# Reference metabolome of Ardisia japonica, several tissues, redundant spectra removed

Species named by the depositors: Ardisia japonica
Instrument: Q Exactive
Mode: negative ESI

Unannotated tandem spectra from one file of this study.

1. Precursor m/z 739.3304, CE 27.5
739.3309 15 / 653.3156 5 / 209.1173 8 / 89.0243 3 / 82.9542 17
61.9883 100 / 59.0137 9

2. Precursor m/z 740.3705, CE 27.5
61.9883 100

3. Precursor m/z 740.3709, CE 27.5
61.9883 100

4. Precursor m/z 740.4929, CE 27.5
61.9883 100

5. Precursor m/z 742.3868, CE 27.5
61.9883 100

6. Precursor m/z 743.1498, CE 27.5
264.0626 4 / 263.0592 100 / 219.0695 6 / 183.1024 6 / 96.9600 46

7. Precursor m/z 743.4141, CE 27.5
578.4778 40 / 493.7146 37 / 476.0912 35 / 365.0108 43 / 281.2482 60
255.2329 100 / 209.1176 81 / 111.0489 32 / 86.1149 29 / 84.9547 31

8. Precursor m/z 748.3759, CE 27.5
61.9883 100

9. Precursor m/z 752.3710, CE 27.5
61.9883 100

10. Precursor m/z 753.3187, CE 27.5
753.3180 9 / 591.2657 30 / 590.2582 9 / 429.2127 9 / 428.2043 6
427.1970 5 / 411.2023 4 / 279.1599 4 / 267.1601 9 / 266.1511 10
265.1444 100 / 249.1496 46 / 237.1494 7 / 221.1546 7

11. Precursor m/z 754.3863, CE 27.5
61.9883 100

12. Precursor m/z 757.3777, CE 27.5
757.3779 74 / 657.3422 11 / 639.3356 16 / 447.2220 15 / 445.2094 12
405.1743 8 / 253.0912 13 / 227.1289 12 / 211.1343 85 / 209.1184 74
169.0143 11 / 96.9600 11 / 82.9541 37 / 61.9883 100

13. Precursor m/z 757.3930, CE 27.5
757.3951 100 / 523.5775 37 / 293.2478 29 / 277.2168 63 / 225.1135 67
209.1181 34 / 207.1012 34 / 73.0005 28 / 61.9882 40

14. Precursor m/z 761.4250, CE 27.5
761.4279 43 / 497.4416 10 / 445.2061 20 / 438.2920 11 / 353.7459 10
279.2336 53 / 255.2333 41 / 253.0951 10 / 227.1287 27 / 209.1182 100
104.0383 10 / 99.0098 9 / 61.9883 31

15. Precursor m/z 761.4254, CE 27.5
761.4285 41 / 277.2184 93 / 211.1341 46 / 185.1174 35 / 61.9884 100

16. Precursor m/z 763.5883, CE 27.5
474.3670 7 / 473.3633 100 / 429.3729 15 / 255.2327 6

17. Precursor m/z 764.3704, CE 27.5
61.9883 100

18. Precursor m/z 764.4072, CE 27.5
639.3365 6 / 447.2234 12 / 445.2077 7 / 253.0926 7 / 235.0822 3
227.1288 15 / 211.1339 100 / 210.1216 4 / 209.1182 96 / 183.1388 5
83.0501 3 / 61.9883 4 / 59.0137 4

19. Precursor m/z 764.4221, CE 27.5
722.4191 3 / 721.4148 25 / 461.2031 7 / 443.1910 5 / 278.2209 4
277.2169 100 / 243.1241 7 / 235.0830 3 / 225.1131 50 / 207.1023 21
181.1234 7 / 99.0088 5 / 97.0294 3 / 61.9882 4

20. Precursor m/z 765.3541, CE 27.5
397.1356 4 / 89.0244 60 / 88.9880 100 / 87.0087 3 / 61.9883 4
60.9930 18

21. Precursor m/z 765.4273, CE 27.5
641.3546 5 / 623.3438 5 / 447.2234 12 / 253.0926 3 / 212.1374 3
211.1339 100 / 183.1391 6 / 61.9883 4 / 59.0138 8

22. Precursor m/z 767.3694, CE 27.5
89.0244 48 / 88.9880 100 / 87.0089 3 / 60.9931 18

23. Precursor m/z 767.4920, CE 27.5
89.0244 18 / 88.9880 100 / 60.9930 16

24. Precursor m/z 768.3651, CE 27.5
61.9883 100

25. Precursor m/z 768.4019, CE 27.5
61.9883 100

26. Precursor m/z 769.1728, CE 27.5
480.0853 5 / 479.0827 100 / 313.0558 3 / 245.0925 5 / 235.0248 5
234.0170 5 / 211.0246 7 / 207.0296 10 / 194.0210 3 / 193.0140 45
192.0063 31 / 169.0140 7 / 125.0244 6

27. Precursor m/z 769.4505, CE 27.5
752.0881 6 / 654.0144 6 / 384.7649 5 / 348.6908 6 / 275.7957 5
207.9030 5 / 151.9715 6 / 105.0095 5 / 89.0243 10 / 88.9881 100
60.9930 23

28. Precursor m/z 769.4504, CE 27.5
769.4485 50 / 453.1719 36 / 385.0521 34 / 255.2318 100 / 209.1181 62

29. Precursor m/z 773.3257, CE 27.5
96.9601 100 / 96.9222 3

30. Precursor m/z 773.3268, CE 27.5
96.9601 100 / 79.9574 3

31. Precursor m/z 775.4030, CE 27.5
775.4064 19 / 721.4157 42 / 695.3989 31 / 513.3063 9 / 461.2030 10
443.1910 14 / 435.1862 6 / 277.2172 100 / 253.0930 13 / 225.1132 29
207.1027 25 / 199.0975 17 / 171.1024 18 / 61.9883 16

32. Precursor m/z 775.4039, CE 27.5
775.3997 10 / 721.4169 29 / 695.3995 44 / 513.3069 5 / 461.2033 11
443.1917 8 / 277.2171 100 / 253.0933 13 / 235.0820 7 / 225.1134 30
207.1029 23 / 199.0981 16 / 171.1026 25 / 61.9883 15

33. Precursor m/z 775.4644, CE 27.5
96.9601 100

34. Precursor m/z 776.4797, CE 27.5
277.2169 5 / 209.1179 5 / 96.9601 100 / 94.9251 7 / 79.9572 4
61.9882 6

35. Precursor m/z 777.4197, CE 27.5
777.4213 19 / 513.3015 12 / 445.2079 7 / 293.2120 4 / 277.2173 84
277.1869 4 / 253.0918 11 / 235.0813 11 / 227.1289 13 / 223.1345 4
209.1183 45 / 201.1127 17 / 96.9601 100 / 61.9883 5

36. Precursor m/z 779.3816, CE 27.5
103.0149 73 / 59.0138 100

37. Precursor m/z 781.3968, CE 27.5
103.0149 78 / 59.0138 100

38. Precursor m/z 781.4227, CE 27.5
639.3380 6 / 447.2227 10 / 445.2073 7 / 253.0935 7 / 235.0821 4
227.1288 13 / 212.1373 4 / 211.1338 100 / 209.1181 95 / 183.1389 5
88.9881 6 / 83.0503 4 / 61.9883 5 / 59.0137 6

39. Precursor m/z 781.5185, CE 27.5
103.0149 86 / 59.0138 100

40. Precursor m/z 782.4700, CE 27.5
447.2234 14 / 278.2219 4 / 277.2172 58 / 253.0922 5 / 212.1376 4
211.1339 100 / 183.1392 4

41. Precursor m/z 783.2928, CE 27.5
783.2922 22 / 621.2391 39 / 441.1762 7 / 337.1292 4 / 321.1342 5
296.1253 9 / 295.1188 74 / 281.1398 9 / 279.1237 100 / 267.1237 5
261.1131 6 / 233.1177 5 / 217.1232 7 / 124.0167 14

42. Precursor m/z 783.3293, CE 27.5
783.3289 91 / 621.2758 32 / 444.1962 8 / 443.1919 44 / 295.1549 17
282.1463 19 / 281.1393 100 / 280.1313 23 / 279.1596 6 / 279.1236 12
253.1440 7 / 251.1287 27 / 166.9986 5 / 139.0037 24

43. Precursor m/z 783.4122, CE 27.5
277.2164 4 / 209.1180 4 / 103.0149 71 / 59.0138 100

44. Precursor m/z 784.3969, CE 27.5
61.9883 100

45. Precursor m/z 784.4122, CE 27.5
61.9883 100

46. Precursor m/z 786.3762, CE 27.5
61.9883 100

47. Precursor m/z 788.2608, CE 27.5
61.9883 100

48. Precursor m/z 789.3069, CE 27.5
440.0998 5 / 439.0978 100 / 403.1212 49 / 349.2018 5 / 277.0183 4
255.9229 7 / 137.0247 3

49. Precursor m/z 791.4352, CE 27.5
791.4327 26 / 516.7258 9 / 277.2169 100 / 253.0932 18 / 227.1285 14
209.1180 97 / 134.9464 9 / 104.8706 9 / 61.9881 34 / 59.9874 8

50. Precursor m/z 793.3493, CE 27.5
387.1294 100 / 225.0768 97 / 207.0662 26 / 181.0870 11 / 179.0713 5
163.0765 38 / 135.0815 4 / 124.0166 7 / 122.0373 4

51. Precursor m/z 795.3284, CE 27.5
795.3298 10 / 633.2759 17 / 591.2645 8 / 590.2581 11 / 471.2208 4
470.2178 4 / 429.2140 5 / 279.1594 4 / 267.1598 9 / 266.1505 10
265.1443 100 / 249.1494 46 / 237.1496 8 / 221.1542 8

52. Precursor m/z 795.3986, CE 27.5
675.3571 4 / 437.1276 3 / 397.1351 10 / 337.2355 5 / 255.2329 6
141.0170 57 / 71.0138 3 / 59.0138 100

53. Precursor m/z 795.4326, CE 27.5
117.9286 3 / 116.9286 100 / 99.9258 9

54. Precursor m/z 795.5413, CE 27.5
419.2800 34 / 404.2578 6 / 375.2538 51 / 363.2499 5 / 362.2463 100
361.2384 8 / 333.2433 40 / 332.2355 21 / 167.0347 3

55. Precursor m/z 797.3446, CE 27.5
797.3441 18 / 635.2916 35 / 634.2847 7 / 473.2378 7 / 472.2298 5
471.2221 5 / 455.2283 4 / 323.1867 4 / 311.1861 6 / 310.1777 12
309.1706 100 / 293.1758 59 / 281.1756 6 / 265.1806 7

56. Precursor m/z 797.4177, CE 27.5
445.2074 5 / 253.0928 5 / 227.1287 13 / 210.1220 5 / 209.1182 100
163.1131 4 / 88.9879 8 / 83.0502 4 / 61.9882 3 / 59.0138 4

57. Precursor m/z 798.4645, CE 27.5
445.2075 3 / 277.2172 100 / 253.0931 9 / 235.0822 6 / 227.1288 13
209.1183 96 / 83.0503 4 / 59.0138 4

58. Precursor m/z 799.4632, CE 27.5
339.1810 100 / 297.1705 7 / 279.1602 6 / 251.1650 18 / 219.1752 55
195.1754 29 / 78.0110 10

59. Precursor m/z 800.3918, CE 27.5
61.9883 100

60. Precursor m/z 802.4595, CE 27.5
61.9883 100

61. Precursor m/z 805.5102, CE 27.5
292.1989 3 / 291.1964 100 / 277.2173 5 / 195.1389 5 / 127.0012 4
111.0815 6 / 61.9884 3

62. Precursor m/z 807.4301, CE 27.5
807.4296 62 / 697.2383 22 / 391.9976 24 / 309.2065 31 / 225.1131 29
211.1339 100 / 199.0978 23 / 197.1177 35 / 169.0145 37 / 128.9016 38
127.0012 29 / 125.0237 25 / 96.0352 24 / 61.9883 65

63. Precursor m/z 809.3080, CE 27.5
809.3081 12 / 647.2553 30 / 646.2485 7 / 485.2031 7 / 484.1937 7
483.1869 5 / 335.1506 4 / 323.1494 6 / 322.1404 13 / 321.1341 100
305.1393 44 / 293.1394 6 / 277.1441 5 / 96.9601 4

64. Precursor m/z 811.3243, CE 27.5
811.3237 27 / 649.2706 29 / 469.2078 9 / 365.1596 5 / 349.1653 6
324.1555 12 / 323.1497 87 / 308.1584 5 / 307.1549 100 / 295.1548 8
289.1442 9 / 261.1491 6 / 124.0166 15 / 108.0217 4

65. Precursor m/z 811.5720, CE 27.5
419.2798 16 / 392.2896 3 / 391.2852 100 / 362.2450 21 / 361.2752 31
361.2379 3 / 346.2509 11 / 345.2419 5 / 331.2285 4 / 167.0347 3
165.0555 3 / 151.0401 15 / 137.0241 5 / 123.0452 29

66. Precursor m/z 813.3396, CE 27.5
813.3389 19 / 651.2867 31 / 650.2786 5 / 489.2337 7 / 487.2171 3
339.1808 4 / 326.1724 14 / 325.1655 100 / 309.1707 65 / 297.1709 8
281.1754 7 / 125.0244 3 / 124.0165 3

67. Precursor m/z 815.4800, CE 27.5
277.2171 82 / 253.0927 8 / 227.1292 10 / 209.1182 100 / 89.0246 3
83.0501 4 / 78.9592 3 / 71.0136 4 / 59.0137 5

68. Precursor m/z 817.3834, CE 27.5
437.1258 5 / 397.1330 7 / 359.2207 6 / 277.2155 5 / 141.0170 56
59.0138 100

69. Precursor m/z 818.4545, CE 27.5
61.9883 100

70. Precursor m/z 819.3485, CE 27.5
368.0165 5 / 367.0125 88 / 287.0559 90 / 260.0648 3 / 259.0609 100
243.0657 7 / 215.0711 6 / 178.9983 3 / 173.0610 5 / 152.0115 12
151.0036 8 / 125.0244 40 / 96.9601 13 / 83.0137 4

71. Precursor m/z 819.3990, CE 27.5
699.3550 4 / 437.1256 4 / 397.1345 9 / 361.2358 4 / 279.2330 7
141.0170 55 / 61.9883 11 / 59.0138 100

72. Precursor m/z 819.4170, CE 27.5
819.4175 7 / 554.2680 12 / 553.2654 100 / 525.2704 24 / 313.0202 4
305.1242 9 / 299.0053 4 / 265.1443 9

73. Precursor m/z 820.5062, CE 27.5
397.1349 4 / 141.0170 17 / 61.9883 100 / 59.0138 31

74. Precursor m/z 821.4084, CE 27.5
821.4051 8 / 307.1919 4 / 209.1183 14 / 143.9914 4 / 61.9883 100
59.0136 5

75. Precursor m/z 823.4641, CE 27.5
339.1809 100 / 297.1707 7 / 279.1601 5 / 251.1651 19 / 219.1752 58
195.1752 28 / 78.0110 8

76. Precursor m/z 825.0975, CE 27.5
383.0074 100 / 303.0508 62 / 285.0404 59 / 275.0558 6 / 241.0504 6
217.0504 7 / 199.0399 7 / 178.9986 10 / 177.0192 17 / 175.0400 11
153.0193 9 / 151.0037 10 / 125.0244 69 / 96.9601 15

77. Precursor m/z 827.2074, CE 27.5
368.0157 6 / 367.0127 100 / 288.0591 5 / 287.0561 80 / 260.0645 6
259.0610 91 / 243.0662 7 / 215.0713 7 / 177.0191 7 / 173.0611 5
152.0114 11 / 151.0037 9 / 125.0245 43 / 96.9601 34

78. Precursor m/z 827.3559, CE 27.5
606.2850 5 / 605.2811 67 / 443.2278 32 / 428.2043 7 / 281.1761 5
280.1674 11 / 279.1599 18 / 266.1511 17 / 265.1442 100 / 125.0244 4

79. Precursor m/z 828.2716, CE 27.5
463.0888 11 / 365.1795 5 / 364.1764 100 / 320.1861 4 / 245.1181 5
219.1389 8 / 204.1153 4 / 203.1077 5 / 201.1282 8 / 193.0141 6
192.0063 5 / 125.0608 4 / 125.0247 4 / 118.0510 13

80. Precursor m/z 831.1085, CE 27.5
368.0159 4 / 367.0125 100 / 287.0560 89 / 260.0647 4 / 259.0609 97
243.0662 6 / 215.0709 8 / 173.0608 6 / 165.0192 5 / 152.0115 14
151.0037 11 / 125.0245 38 / 96.9601 39 / 83.0137 4

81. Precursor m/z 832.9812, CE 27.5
690.9691 6 / 532.9812 30 / 517.0038 5 / 374.9918 64 / 359.0151 5
217.0028 100 / 174.9924 31 / 59.0137 52

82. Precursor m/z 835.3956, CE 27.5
835.3948 100 / 569.2421 49 / 541.2475 45 / 328.9969 3 / 321.1016 8
314.9823 8 / 272.9712 3 / 265.1444 61 / 237.1495 7 / 154.9182 4
152.0115 9 / 124.0169 7 / 123.0088 3 / 96.9601 8

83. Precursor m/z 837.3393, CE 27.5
837.3398 33 / 675.2861 35 / 495.2234 15 / 391.1773 4 / 350.1715 9
349.1654 71 / 333.1707 100 / 321.1708 6 / 315.1599 12 / 303.1597 5
287.1653 7 / 271.1700 5 / 139.0037 4 / 124.0167 16

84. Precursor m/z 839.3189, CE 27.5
795.3284 10 / 633.2753 18 / 632.2680 8 / 591.2655 9 / 429.2124 5
428.2057 4 / 411.2010 4 / 279.1601 4 / 267.1597 8 / 266.1505 11
265.1443 100 / 249.1494 43 / 237.1495 8 / 221.1546 7

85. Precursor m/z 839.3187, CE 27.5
795.3292 13 / 633.2759 21 / 591.2652 9 / 590.2578 8 / 470.2146 3
429.2123 5 / 427.1972 5 / 279.1597 4 / 267.1597 10 / 266.1507 12
265.1443 100 / 249.1495 42 / 237.1496 7 / 221.1546 8

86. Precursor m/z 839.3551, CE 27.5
839.3551 38 / 677.3021 33 / 497.2391 9 / 377.1969 5 / 352.1877 9
351.1812 92 / 335.1863 100 / 323.1868 10 / 317.1758 9 / 305.1759 5
299.1647 4 / 289.1813 6 / 139.0038 5 / 124.0166 16

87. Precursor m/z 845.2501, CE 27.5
457.0774 18 / 305.0665 5 / 169.0142 100 / 161.0242 4 / 125.0245 55

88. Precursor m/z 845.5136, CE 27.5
782.5178 5 / 61.9883 100

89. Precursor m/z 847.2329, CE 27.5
383.0073 100 / 303.0508 46 / 285.0403 49 / 275.0559 5 / 217.0506 6
199.0396 5 / 178.9985 9 / 177.0192 14 / 175.0399 9 / 153.0193 7
152.0115 4 / 151.0038 11 / 125.0244 53 / 96.9601 44

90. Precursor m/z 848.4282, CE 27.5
61.9883 100

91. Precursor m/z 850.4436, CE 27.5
61.9883 100
